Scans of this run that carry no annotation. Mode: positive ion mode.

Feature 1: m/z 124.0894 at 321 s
124.0870=100
113.9595=4
108.0468=5
107.0562=3
97.0737=5
84.0214=4
83.0609=7

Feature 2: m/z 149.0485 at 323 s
105.0333=100

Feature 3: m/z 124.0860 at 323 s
124.0873=100
124.0580=11
123.0945=7
123.0555=8

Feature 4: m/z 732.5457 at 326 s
732.5512=100
715.5167=29
692.9708=27
684.9562=30
671.6096=27
631.3344=35
621.5405=35
613.7452=26
612.2640=25
540.1834=25
534.1685=25
531.2327=33
528.8627=29
442.1388=23
438.1981=30
420.2427=22
419.1805=27
347.1066=32
339.2168=28
337.1137=22
291.2133=22
280.1195=31
233.1743=24
225.1255=27
206.0569=24
204.0164=22
197.0916=35
187.0510=24
184.0732=72
176.0474=31
175.1355=47
170.0934=26
164.0804=28
154.9301=27
135.1030=26
117.0924=38

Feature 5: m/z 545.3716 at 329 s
545.3660=100
543.8523=10
542.2604=6
540.6033=6
533.6363=6
499.0242=8
497.9893=7
494.2089=8
488.2641=8
484.0513=7
483.1338=6
477.1469=6
470.2828=6
463.1795=7
462.0765=7
437.1921=6
431.8678=7
394.7281=6
392.1712=7
371.0868=9
355.2087=9
338.0626=7
337.4105=11
337.1067=22
310.0060=7
293.9516=9
285.9868=7
270.0670=6
176.9232=8
162.1126=39
158.1228=8
157.0972=6
144.9868=8
134.9683=7
104.1053=8
86.0944=10

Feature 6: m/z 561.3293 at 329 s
561.3251=100
552.3399=7
539.0146=7
528.2637=7
525.9619=8
516.2740=8
514.8612=7
511.5110=9
501.2425=8
501.0696=7
497.0371=8
496.4914=9
489.0627=7
481.2534=9
476.8161=10
474.2776=7
472.5601=7
453.2041=8
422.2265=7
417.2606=7
415.1848=9
390.7180=10
388.2004=10
366.8553=10
355.9895=7
355.9346=9
353.1739=10
341.1523=9
335.2172=7
319.1577=8
307.0755=8
296.9200=10
269.1355=10
136.9165=6
135.1183=10
87.0474=8

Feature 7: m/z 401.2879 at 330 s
401.2903=100
399.3055=46
399.1113=6
391.0139=6
384.3112=16
383.2562=7
381.2281=5
367.0002=6
358.0255=5
339.9217=6
326.2420=13
325.0821=9
321.1035=8
315.2662=7
315.0955=6
300.1390=6
293.1371=6
288.1222=7
286.0675=6
281.0640=6
250.9347=5
250.7940=8
220.0151=6
212.9875=5
211.2029=6
201.9539=7
197.0060=7
156.0798=8
151.0686=7
141.9955=8
133.1039=8
133.0604=8
132.0777=7
115.9601=10
112.0948=9
95.0836=7

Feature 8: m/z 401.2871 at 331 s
401.2914=100
399.3091=19
399.2743=6
399.0390=4
396.0178=3
384.3155=4
379.0087=3
377.9858=4
372.9852=4
371.0869=5
367.0022=7
360.1114=4
358.0272=6
356.9611=4
350.0223=4
326.9879=4
316.9377=3
306.9770=3
292.9821=4
287.1309=3
283.1005=5
279.2784=4
272.0857=3
267.0046=5
253.1996=3
250.9373=3
201.0977=5
178.9922=3
159.1126=4
155.0734=4
149.0143=4
145.1051=4
137.1292=3
133.0573=4
117.9512=4
112.0502=4

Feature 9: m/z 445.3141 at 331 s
445.3143=100
443.3309=27
443.1694=5
418.0293=9
407.0560=10
405.1675=5
403.2370=5
390.8584=5
389.1907=6
385.1800=5
364.1885=10
344.0110=4
343.0551=5
338.0764=6
312.2794=8
308.0735=7
297.0638=9
288.2769=4
278.1380=7
262.9982=5
254.0707=5
237.1126=7
233.0324=6
223.0829=7
215.0208=7
212.9325=6
160.9888=5
140.9078=5
139.1147=6
134.9212=5
133.0300=8
123.0442=7
113.0340=6
84.9557=5

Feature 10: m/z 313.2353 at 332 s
313.2311=25
276.2050=2
264.0745=2
251.1486=2
226.0314=3
221.0174=2
218.9885=3
158.0399=3
150.0580=3
149.0592=100
122.0635=3
106.0424=3
105.0342=13
102.0557=3
98.9805=3

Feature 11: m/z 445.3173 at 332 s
445.3152=100
443.3257=17
443.2141=7
443.1040=6
442.2710=7
438.3230=10
426.1558=7
413.6674=11
409.0554=6
358.8319=7
357.1829=6
355.3033=7
349.0064=9
344.1921=6
325.8991=6
318.2482=6
311.7982=6
289.0012=10
285.0708=8
261.0438=7
259.0354=17
255.0518=7
237.0924=10
221.0154=9
217.1158=8
215.0118=9
177.0363=6
162.0534=10
154.9489=7
139.1151=9
137.1346=8
98.9886=8

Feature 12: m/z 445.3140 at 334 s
445.3129=100
443.3253=12
443.2088=12
425.2635=6
419.1805=11
389.0462=8
388.0064=9
385.2810=8
371.1730=7
359.0909=11
322.1676=7
315.1028=6
306.9764=9
299.1778=8
298.2909=6
296.9433=8
295.2436=8
284.1328=11
280.2473=10
276.1037=8
259.2389=8
245.1873=10
236.2390=10
235.0847=7
208.9813=7
199.0878=14
177.0015=9
139.1137=14
80.9485=7
79.0207=12

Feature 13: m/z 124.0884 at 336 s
124.0864=100
120.0262=2
99.9473=1
84.9568=1
84.0434=4
83.0557=1

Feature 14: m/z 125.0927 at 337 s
120.9656=16
120.0174=19
108.0529=27
84.9609=100
83.0599=17

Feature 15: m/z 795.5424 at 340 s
795.5447=100
793.4874=4
792.5935=3
792.4139=2
791.5995=4
791.4044=2
786.5917=2
775.5738=3
736.0729=2
693.4279=2
670.7053=2
629.2357=2
628.3273=2
607.3060=2
602.7791=2
556.8849=2
504.9505=3
500.1015=2
496.2403=3
482.3326=2
480.3015=2
469.1770=2
466.2551=2
424.8562=2
421.3204=2
414.0349=2
375.0078=3
371.0695=2
366.0912=2
337.1151=2
303.8650=3
299.1317=2
184.0744=3
176.0379=2
146.0074=3
112.0780=2

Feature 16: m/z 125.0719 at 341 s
108.0607=25
108.0416=38
107.0620=35
102.9713=61
84.9588=100

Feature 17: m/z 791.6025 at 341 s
791.6004=50
789.4042=100
773.5625=64
761.9343=55
751.0688=60
746.0284=48
675.2527=55
645.0267=74
643.4203=60
638.1922=86
552.2903=48
545.3383=48
544.8745=55
521.8367=50
476.1859=57
465.2746=57
454.2922=60
437.6656=71
437.4364=48
391.0779=69
349.2574=69
347.9745=48
328.0761=74
327.0733=67
319.1497=48
300.1071=55
299.1406=52
286.1417=64
274.7163=57
231.1375=62
228.0915=74
225.1166=81
212.9734=64
184.0744=52
168.0446=55
124.0853=50

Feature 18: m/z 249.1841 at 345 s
249.1830=100
247.1683=5
238.9506=13
228.0649=14
186.9207=9
179.0013=8
178.9734=6
159.0813=8
133.0668=11
125.0874=22
124.0881=18
105.0684=9
101.0592=9

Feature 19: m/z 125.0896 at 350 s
109.0513=76
107.0605=79
102.9646=58
92.0126=100
84.9596=63

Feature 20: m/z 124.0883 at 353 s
124.0873=100
84.0433=2
83.0576=3
79.0580=3

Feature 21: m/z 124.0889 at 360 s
124.0871=100
107.0594=3
84.0417=2
83.0605=7

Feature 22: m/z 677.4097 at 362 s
677.4150=100
674.4686=5
674.2958=4
653.3750=5
640.0321=4
639.3029=5
632.3163=4
631.3973=9
586.0583=5
585.4092=5
584.9252=5
552.3481=9
539.5143=9
538.5242=17
537.4885=17
527.5286=5
516.7260=5
503.9669=4
486.1330=5
473.8163=5
456.9835=4
414.3277=4
386.6783=5
366.8152=6
366.1454=14
365.1371=99
365.0912=9
362.2083=6
338.6646=5
337.1047=37
337.0283=8
227.9528=7
197.0171=7
196.0094=6
149.0605=8
137.0918=5

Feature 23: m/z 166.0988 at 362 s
166.0995=100
162.0075=7
155.9809=8
143.9966=7
125.0821=27
124.1131=5
124.0851=62
95.0672=14
84.9640=20
81.0420=5

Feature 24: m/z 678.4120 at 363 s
678.4184=19
676.4427=6
676.2529=7
676.1393=5
675.0020=8
666.6876=7
639.2631=6
634.9644=8
632.4257=8
577.3235=7
555.0010=10
540.0997=7
539.5043=6
538.5233=20
537.5486=6
537.4807=8
536.5359=7
521.1290=5
520.3699=7
513.8193=7
463.0871=6
415.0180=10
407.0590=6
366.1358=25
365.1369=100
365.0713=7
338.1153=13
338.0783=7
337.1097=38
329.8431=5
239.2453=6
204.0525=7
192.0493=5
184.0860=6
177.9494=5
159.0274=10

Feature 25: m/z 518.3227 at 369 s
518.3265=100
516.3202=4
515.7477=3
515.3189=24
509.9830=2
502.7792=3
498.2465=3
460.2529=11
459.2513=39
459.1929=3
434.0722=4
424.9971=3
417.2779=2
416.2998=2
359.0802=2
353.7164=3
352.1330=3
314.2899=2
313.2756=6
294.9480=3
290.0116=2
284.1575=2
265.2477=2
249.0957=4
248.9173=3
213.0584=3
184.0756=7
176.9939=3
166.0886=3
147.9859=3
146.9816=10
134.0823=4
130.0466=3
105.1111=5
104.1083=28
99.1195=2

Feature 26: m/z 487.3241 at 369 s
487.3266=100
485.3475=5
481.0039=5
473.2879=7
462.9829=5
456.9956=5
432.5282=5
407.0581=4
405.0574=6
400.0385=6
379.2267=5
377.0043=5
362.1312=7
358.0353=7
350.9039=4
344.9192=5
339.3781=12
337.1064=4
313.2758=12
311.0281=6
309.9782=5
302.0307=5
300.9230=10
282.9717=5
228.2101=7
215.0228=7
190.9739=6
183.1079=8
178.1212=5
174.0252=8
162.1159=21
121.0959=8
90.9770=4

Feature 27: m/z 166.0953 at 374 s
166.0967=66
143.9968=6
125.9854=5
125.0688=17
124.0864=100
102.9736=11
85.0372=7
84.9583=9

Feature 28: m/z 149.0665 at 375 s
110.0751=31
105.0342=100
105.0037=29

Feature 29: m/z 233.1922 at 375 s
233.1892=100
230.7477=8
218.1429=14
218.0503=11
217.1625=17
215.0173=9
211.2020=7
209.0716=6
206.1349=12
197.1152=5
192.9513=6
175.0413=7
173.0347=6
171.0952=8
167.0219=6
147.0866=8
133.0569=6
125.0277=8
109.0411=8
105.0701=10

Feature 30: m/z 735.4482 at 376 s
735.4578=100
732.5731=14
732.4028=7
728.7370=7
689.4445=8
666.8878=5
650.4039=5
631.4198=8
575.2589=5
560.5788=6
555.0338=5
546.8080=8
505.2170=5
500.2697=5
488.8491=5
473.2320=6
426.9716=8
419.2193=6
418.7523=5
365.1844=7
346.2422=5
317.0005=6
311.1526=6
305.0610=6
262.9225=7
251.1430=8
184.0706=22
168.0781=6
167.0704=8
160.0919=5
159.0043=5
147.9908=5
133.0790=6
101.0586=8
97.0703=7
87.0418=6

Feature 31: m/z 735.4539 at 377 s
735.4571=100
732.5716=12
732.4894=8
732.4529=7
732.3995=7
700.6960=5
691.4447=6
690.4500=11
689.4402=13
671.7771=6
637.2628=5
632.4092=4
623.0181=6
618.2911=6
614.1595=4
612.7315=7
576.3813=6
547.3035=5
525.3895=6
438.8853=5
428.0627=5
420.2583=7
420.2008=7
419.1793=5
411.0184=5
408.9288=4
391.1968=6
385.8578=4
364.1434=6
349.6742=6
345.1472=4
337.0958=5
299.1336=5
197.0083=5
184.0738=20
140.1088=6

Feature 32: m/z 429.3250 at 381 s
427.3575=100
427.1156=24
427.0240=27
426.3593=54
411.7796=30
407.0568=52
394.9461=24
377.2396=24
376.2502=27
368.0105=35
366.2906=25
362.1858=37
358.2399=46
315.0700=24
309.0653=27
305.1617=39
303.0765=24
297.1070=38
294.2541=27
284.2155=28
282.1583=44
281.1277=41
269.0900=27
226.9362=25
205.0536=32
201.1094=25
162.9938=39
158.9690=24
155.0757=45
151.0311=39
148.0036=41
146.0549=27
141.0719=25
132.9897=41
125.1371=49
86.0301=42

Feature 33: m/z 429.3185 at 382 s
429.3188=100
427.3544=19
426.3481=6
420.8336=8
420.2653=8
409.0658=7
407.0532=5
365.1688=6
362.9405=5
360.2270=7
356.2567=7
343.0459=6
312.2479=6
310.3317=6
304.1970=10
282.2773=8
256.2013=6
253.1075=7
236.0515=8
217.0495=6
178.9978=6
177.1102=6
165.0824=8
162.1108=10
90.9760=9
85.0288=6

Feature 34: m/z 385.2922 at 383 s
385.2899=100
383.3108=11
383.2022=5
365.3194=5
357.1587=8
356.1062=5
347.0384=7
345.2440=4
343.2142=8
337.1677=6
327.1918=5
285.1362=6
283.2462=6
278.1326=7
251.1595=9
245.0728=7
243.8607=8
230.9959=8
166.9714=6
162.1336=8
138.0653=6
133.1086=10
121.1028=7
117.0898=5
87.1002=8
86.0945=8
85.0291=12

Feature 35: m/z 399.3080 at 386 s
399.3036=100
397.2909=7
392.3464=14
386.9002=10
383.2838=6
360.9579=6
359.1225=11
351.1491=9
347.2705=6
341.2677=15
337.1037=10
336.2101=10
311.2930=8
307.9647=7
307.0685=11
306.1092=10
303.1494=11
283.2574=6
265.2071=8
252.9916=6
252.9284=8
208.1740=6
181.1054=9
179.0761=10
151.1497=9
136.9288=9
133.0593=9
118.0872=12
113.9655=10
99.9891=10
85.0261=18

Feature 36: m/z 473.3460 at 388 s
473.3506=100
471.3917=7
471.3126=13
459.1898=8
454.2669=8
410.8453=8
377.1904=8
365.2474=8
363.1757=6
361.0498=7
352.8973=11
338.9726=7
334.0745=7
277.2134=10
241.1443=6
223.0160=8
218.8615=9
195.0224=6
156.0088=8
113.1211=5
80.9492=7

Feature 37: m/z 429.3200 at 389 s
429.3219=100
427.3600=22
427.2037=4
426.3588=4
400.9749=5
392.3891=5
389.1858=4
385.2190=4
377.1976=5
359.2120=6
324.0354=4
292.9401=5
268.1036=6
268.0434=5
244.0348=4
243.1110=4
222.1143=6
203.1333=5
183.0620=6
171.0170=5
137.1312=5

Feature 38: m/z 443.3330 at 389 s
443.3372=100
441.3389=8
441.2504=4
428.3599=4
424.3770=4
410.7814=4
399.1211=4
389.2009=8
387.2861=6
373.2295=4
344.2173=4
343.1615=6
339.2488=3
325.9263=4
313.1825=6
300.1172=4
299.1848=3
297.2260=5
285.2433=3
272.2377=4
257.2155=6
255.9568=6
241.0446=6
228.1365=8
227.8783=4
201.9314=4
182.0815=4
175.0768=6
169.0502=5
148.0584=4
136.0760=4

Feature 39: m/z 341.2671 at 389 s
341.2648=100
339.1117=18
338.1125=6
325.2588=5
323.2395=4
317.8927=4
298.3117=5
293.1280=4
210.9048=11
182.1624=7
181.0762=5
164.0797=8
163.0757=24
155.1119=6
128.9565=5
124.1252=5
104.0045=5
80.9517=5

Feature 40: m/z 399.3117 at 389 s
399.3101=100
397.2989=5
397.1977=5
381.3180=4
380.3483=4
372.2490=3
357.0037=5
343.2311=8
343.2034=5
341.1982=3
339.0222=4
337.2301=9
337.1101=5
332.9440=3
299.2583=4
287.1305=4
283.2684=3
272.9772=4
269.0791=6
269.0236=5
257.2510=5
245.0093=3
244.9826=4
241.1675=6
239.2283=3
231.1749=4
220.9668=5
195.0337=3
178.9896=4
176.8904=4
167.0855=3
147.0381=5
144.0894=3
138.9622=6
85.0262=12

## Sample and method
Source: Homo sapiens
MS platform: impact
Material: feces
Clinical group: healthy
Method: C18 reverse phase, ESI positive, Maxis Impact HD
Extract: ethanol-water (9:1)
Time: day 0
Dataset: Malawi Legume Study
Repository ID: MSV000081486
